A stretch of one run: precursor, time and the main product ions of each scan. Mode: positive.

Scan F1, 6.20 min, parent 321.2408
92.8926: 34.2;
105.0698: 33.3;
105.1328: 38.5;
160.9948: 30.8;
163.0771: 30.8;
184.1586: 37.6;
205.9325: 27.3;
209.1320: 35.9;
220.1023: 36.7;
247.1927: 27.3;
290.8077: 30.8;
305.2226: 29.1;
319.2233: 70.1;
321.2429: 100.0

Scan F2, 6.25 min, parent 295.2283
127.1185: 39.8;
135.1185: 38.4;
137.1010: 45.9;
149.1384: 36.8;
160.1349: 100.0;
161.1337: 69.9;
163.1161: 58.6;
171.1157: 40.6;
179.1416: 99.3;
277.2155: 83.4;
279.2225: 38.4;
293.2036: 36.8;
293.2459: 72.9;
295.2266: 58.6

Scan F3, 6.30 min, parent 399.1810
105.0327: 12.2;
127.1158: 13.5;
213.1863: 14.8;
217.1096: 14.3;
227.0623: 15.9;
281.2587: 11.7;
283.2590: 35.7;
287.2412: 13.3;
287.7001: 15.1;
296.2834: 13.8;
307.6679: 13.5;
351.1292: 16.1;
397.2686: 20.6;
399.1782: 100.0

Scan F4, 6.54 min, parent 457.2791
156.9922: 23.4;
170.9882: 17.5;
301.1403: 16.3;
301.1783: 16.7;
333.1480: 31.0;
351.2637: 17.1;
361.2252: 19.8;
383.1850: 20.6;
412.4509: 22.2;
421.2641: 19.0;
421.3581: 17.1;
454.2705: 17.5;
455.2763: 18.2;
457.2767: 100.0

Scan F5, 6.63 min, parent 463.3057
95.0844: 4.6;
233.1911: 4.5;
235.1249: 6.4;
324.7026: 4.5;
328.0355: 6.0;
340.2154: 6.8;
359.2989: 6.1;
367.2379: 4.6;
378.6946: 5.9;
385.2332: 4.6;
410.9045: 4.6;
457.3938: 7.4;
461.2982: 5.9;
463.3013: 100.0

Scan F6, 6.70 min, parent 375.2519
169.1972: 10.7;
175.0693: 9.9;
187.0840: 9.9;
203.1089: 9.9;
207.1707: 10.1;
227.1133: 17.3;
233.1969: 9.6;
290.0849: 12.1;
331.2981: 9.9;
333.1772: 8.3;
335.1344: 10.5;
357.7610: 11.4;
371.2185: 10.7;
375.2494: 100.0

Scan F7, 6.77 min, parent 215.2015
131.9789: 84.2;
133.0349: 86.0;
136.0102: 68.4;
141.1572: 64.9;
143.1099: 77.2;
146.1639: 82.5;
166.9988: 50.9;
174.9969: 63.1;
179.1719: 86.0;
183.1093: 77.2;
187.1793: 91.2;
196.1302: 86.0;
212.1443: 86.0;
215.1978: 100.0

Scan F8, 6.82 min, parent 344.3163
106.0866: 47.0;
157.9110: 11.1;
157.9335: 14.9;
163.0736: 13.3;
194.1146: 14.6;
237.2226: 12.1;
263.2301: 11.4;
267.0897: 18.4;
282.0602: 12.4;
283.2612: 11.4;
326.1812: 17.5;
326.6918: 16.5;
342.2671: 16.2;
344.3142: 100.0

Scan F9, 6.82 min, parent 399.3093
129.0233: 7.9;
151.0400: 8.8;
161.0601: 6.9;
181.0950: 6.7;
181.1539: 4.9;
190.0079: 7.2;
209.7769: 7.0;
283.2627: 7.7;
335.1889: 6.5;
361.2097: 10.4;
367.1839: 7.0;
378.1175: 5.5;
381.3169: 6.5;
399.3053: 100.0

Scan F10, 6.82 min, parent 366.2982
107.0698: 20.3;
134.1090: 23.6;
151.9954: 21.1;
245.0753: 15.9;
245.9891: 15.9;
249.1769: 16.3;
276.1255: 17.5;
289.2684: 19.9;
291.6936: 13.8;
318.1690: 15.9;
324.3220: 13.8;
327.0840: 29.7;
364.2837: 16.3;
366.2989: 100.0

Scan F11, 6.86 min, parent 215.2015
98.9852: 49.1;
117.0878: 45.6;
118.0956: 35.1;
135.1065: 39.5;
175.8971: 30.7;
182.0981: 10.5;
195.1725: 32.4;
213.1331: 40.4;
215.1981: 100.0

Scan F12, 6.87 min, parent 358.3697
120.0741: 14.0;
209.8576: 14.6;
240.2608: 18.1;
265.0090: 14.6;
293.9209: 14.0;
310.3441: 14.6;
312.2507: 17.8;
324.1218: 15.9;
340.3525: 55.2;
341.3558: 25.1;
342.3611: 19.0;
349.1852: 17.5;
356.2783: 28.9;
358.3661: 100.0

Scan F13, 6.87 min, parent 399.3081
128.9601: 7.2;
150.9960: 10.7;
152.9661: 6.3;
183.2006: 7.7;
202.1456: 9.9;
209.1519: 6.6;
239.1546: 6.1;
255.1117: 7.1;
265.1095: 7.1;
339.2489: 6.3;
353.1421: 7.5;
369.2156: 7.8;
397.2643: 6.6;
399.3081: 100.0

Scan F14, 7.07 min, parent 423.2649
127.1137: 17.1;
133.0856: 17.4;
149.1288: 16.5;
177.8745: 16.5;
255.2340: 17.7;
285.2448: 18.1;
295.1919: 16.5;
387.3102: 18.1;
414.7744: 18.1;
420.2479: 17.4;
420.7580: 16.5;
421.2484: 16.5;
421.7302: 18.7;
423.2621: 100.0

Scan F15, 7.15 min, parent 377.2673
133.0879: 23.8;
175.1142: 26.2;
177.1056: 27.4;
193.1152: 26.2;
195.1172: 21.9;
213.0383: 21.9;
253.0531: 26.2;
256.2417: 26.2;
275.0621: 23.8;
319.1927: 34.2;
337.1927: 28.1;
375.1261: 35.4;
375.2482: 26.8;
377.2634: 100.0

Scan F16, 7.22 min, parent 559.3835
155.0956: 15.9;
169.0860: 14.5;
213.7912: 12.6;
245.1503: 13.7;
251.1791: 12.6;
338.0771: 13.1;
365.2533: 14.8;
372.2661: 12.9;
383.2784: 14.2;
421.3661: 14.8;
453.2444: 13.7;
534.9069: 16.2;
539.3209: 13.4;
559.3820: 100.0

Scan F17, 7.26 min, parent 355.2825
97.0642: 4.5;
117.0685: 4.1;
149.8394: 4.5;
178.1825: 3.8;
187.0107: 4.1;
252.0221: 3.9;
263.2481: 4.3;
264.2355: 3.7;
275.1908: 4.3;
313.2999: 4.0;
320.1426: 4.1;
338.3425: 10.8;
353.2658: 6.9;
355.2792: 100.0

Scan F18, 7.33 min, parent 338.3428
147.1183: 14.1;
207.2166: 14.4;
211.0761: 14.6;
212.1328: 16.8;
212.1965: 14.6;
213.0468: 16.8;
219.1583: 15.2;
240.2393: 17.6;
279.2675: 15.4;
283.1208: 14.4;
303.3022: 17.3;
304.3084: 24.1;
336.2283: 16.8;
338.3385: 100.0

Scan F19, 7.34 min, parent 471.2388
157.1018: 11.5;
157.1193: 11.5;
163.1100: 12.5;
177.1107: 12.3;
199.1266: 13.5;
233.1544: 12.5;
242.9677: 13.0;
306.1408: 17.4;
309.2653: 12.5;
329.2546: 13.8;
387.2472: 12.8;
434.7809: 13.0;
469.3972: 12.3;
471.2352: 100.0

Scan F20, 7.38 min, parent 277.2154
83.9559: 16.8;
128.9899: 30.2;
137.1363: 42.8;
158.0141: 36.1;
233.0760: 28.6;
239.8915: 27.7;
243.2135: 31.1;
251.0820: 44.5;
257.2435: 29.4;
275.1127: 32.8;
275.2442: 28.6;
275.3300: 10.9;
277.2164: 100.0

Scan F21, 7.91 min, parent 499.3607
109.0981: 65.1;
151.1190: 51.8;
180.1036: 50.6;
246.1838: 48.2;
275.2478: 54.2;
287.2289: 47.0;
340.9721: 45.8;
369.2326: 57.8;
466.3084: 59.1;
475.2035: 50.6;
481.4015: 47.0;
496.3310: 48.2;
497.3558: 65.1;
497.3636: 100.0

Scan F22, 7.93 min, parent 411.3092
95.0885: 14.8;
131.0870: 13.1;
134.9984: 19.3;
221.1169: 12.8;
226.9553: 14.8;
239.2419: 13.4;
281.1798: 12.2;
335.1176: 13.6;
351.3582: 15.4;
360.3344: 13.6;
364.3918: 13.6;
409.1971: 15.1;
409.3098: 14.5;
411.3049: 100.0

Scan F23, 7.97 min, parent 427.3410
153.0992: 3.4;
161.1790: 4.0;
178.1930: 3.4;
182.1062: 3.5;
245.9924: 3.9;
313.2783: 3.6;
322.7580: 3.9;
328.6952: 4.9;
338.3410: 3.6;
360.7751: 3.7;
405.7767: 3.8;
419.5053: 3.9;
421.9301: 3.8;
427.3368: 100.0

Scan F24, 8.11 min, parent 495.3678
133.0810: 10.4;
135.0049: 10.2;
327.3904: 12.1;
379.2682: 14.0;
382.1806: 10.6;
445.3057: 13.7;
457.1264: 16.0;
472.5028: 10.8;
492.3291: 15.4;
492.3693: 17.5;
493.2976: 19.4;
493.3767: 14.4;
493.7942: 18.8;
495.3633: 100.0

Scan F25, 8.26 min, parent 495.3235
181.0903: 11.5;
283.2219: 13.3;
311.2921: 10.9;
312.3007: 14.9;
452.3094: 12.3;
453.3315: 37.2;
454.3347: 14.7;
477.3611: 15.3;
479.3765: 11.1;
492.8382: 11.9;
493.3455: 58.1;
493.3971: 10.7;
493.8000: 19.9;
495.3257: 100.0

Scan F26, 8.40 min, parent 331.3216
111.1152: 41.9;
117.0969: 54.8;
127.1503: 69.9;
141.1673: 63.4;
155.1777: 100.0;
156.1884: 76.4;
195.2096: 44.1;
213.2191: 36.5;
255.2750: 40.9;
272.2744: 5.4;
313.2870: 38.7;
314.2670: 29.0

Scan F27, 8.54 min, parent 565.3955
117.1051: 23.3;
155.1796: 23.8;
166.0870: 21.3;
211.1311: 21.3;
254.1484: 22.1;
297.3361: 21.7;
377.9902: 32.5;
402.3005: 51.7;
439.2658: 22.1;
532.3693: 23.3;
562.3564: 81.2;
562.8561: 82.9;
563.3550: 54.2;
565.3933: 100.0

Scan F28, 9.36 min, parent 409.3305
107.1076: 73.9;
135.0200: 52.1;
136.0645: 58.0;
142.0988: 55.1;
165.0354: 63.7;
203.0534: 59.4;
213.1419: 59.4;
235.2568: 81.2;
271.0256: 100.0;
274.8153: 53.6;
319.3714: 82.6;
383.8619: 55.1;
391.7833: 56.5;
407.2580: 55.1

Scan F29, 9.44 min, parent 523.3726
156.1764: 41.2;
242.1675: 36.6;
289.9139: 37.4;
300.2066: 42.0;
309.0498: 37.4;
329.2299: 39.7;
330.2279: 42.0;
440.9265: 37.4;
472.4922: 37.4;
506.4828: 38.9;
508.4552: 100.0;
512.8537: 42.0;
521.3062: 53.5;
521.3644: 36.6

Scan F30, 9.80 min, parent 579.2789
164.9193: 100.0;
166.9193: 12.1;
210.9281: 13.8;
223.0112: 8.6;
243.9461: 7.3;
247.1613: 8.1;
276.2582: 8.8;
287.1369: 8.0;
451.3908: 7.8;
483.2312: 10.1;
511.2867: 9.0;
539.1133: 8.1;
575.7542: 9.3;
576.4086: 7.8

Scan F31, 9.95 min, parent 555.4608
95.0861: 12.7;
135.0000: 13.0;
142.9416: 14.1;
162.8557: 11.9;
313.2747: 15.2;
350.0221: 10.8;
422.9193: 10.8;
512.3375: 16.0;
552.3568: 18.2;
552.4089: 12.4;
553.2597: 11.6;
553.4236: 13.8;
553.7569: 15.2;
555.4540: 100.0

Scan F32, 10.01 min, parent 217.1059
135.0027: 9.1;
213.8583: 9.1;
215.1233: 12.1;
217.1041: 100.0

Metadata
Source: Homo sapiens
Mass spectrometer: maXis
Extract: ethanol-water (1:1)
Material: skin swab
Method: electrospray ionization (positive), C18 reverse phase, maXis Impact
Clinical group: healthy
Project: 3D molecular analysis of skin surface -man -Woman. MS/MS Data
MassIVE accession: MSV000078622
